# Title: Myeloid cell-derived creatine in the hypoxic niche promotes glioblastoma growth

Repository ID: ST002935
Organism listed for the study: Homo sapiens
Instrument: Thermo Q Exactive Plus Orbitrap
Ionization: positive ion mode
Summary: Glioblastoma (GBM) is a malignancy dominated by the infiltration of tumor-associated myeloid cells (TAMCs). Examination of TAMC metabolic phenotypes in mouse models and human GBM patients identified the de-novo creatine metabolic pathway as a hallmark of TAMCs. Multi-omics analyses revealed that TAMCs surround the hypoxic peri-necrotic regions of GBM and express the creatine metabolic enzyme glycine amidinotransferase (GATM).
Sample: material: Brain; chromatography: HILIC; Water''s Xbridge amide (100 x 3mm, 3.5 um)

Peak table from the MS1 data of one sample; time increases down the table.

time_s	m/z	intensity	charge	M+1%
318	261.124	1.1e5	-	-
318	288.217	1.0e5	-	-
318	165.066	1.0e5	-	-
318	571.301	9.9e4	-	-
318	469.290	9.0e4	-	-
318	152.022	8.2e4	-	-
318	279.207	7.9e4	-	-
318	189.017	7.3e4	-	-
318	178.123	6.9e4	-	-
318	196.108	6.5e4	-	-
318	340.393	6.5e4	-	-
318	428.264	6.2e4	-	-
318	344.316	5.3e4	-	-
320	188.946	4.7e5	-	-
320	209.114	2.6e5	-	-
320	518.300	2.4e5	-	-
320	172.972	2.3e5	-	-
320	100.076	2.0e5	-	-
320	243.134	2.0e5	-	-
320	370.295	1.7e5	-	-
320	216.159	1.3e5	-	-
320	230.102	1.3e5	-	-
320	193.170	1.3e5	-	-
320	324.158	1.0e5	-	-
320	289.033	9.4e4	-	-
320	210.124	9.0e4	-	-
320	261.156	8.4e4	-	-
320	219.124	7.2e4	-	-
320	638.518	6.2e4	-	-
320	203.103	6.0e4	-	-
322	480.345	2.2e6	1	26
322	309.217	4.9e5	-	-
322	274.212	2.7e5	-	-
322	267.127	2.4e5	1	31
322	300.192	2.0e5	-	-
322	571.360	2.0e5	-	-
322	466.329	1.8e5	-	-
322	117.102	1.3e5	-	-
322	252.144	1.1e5	-	-
322	309.131	9.4e4	-	-
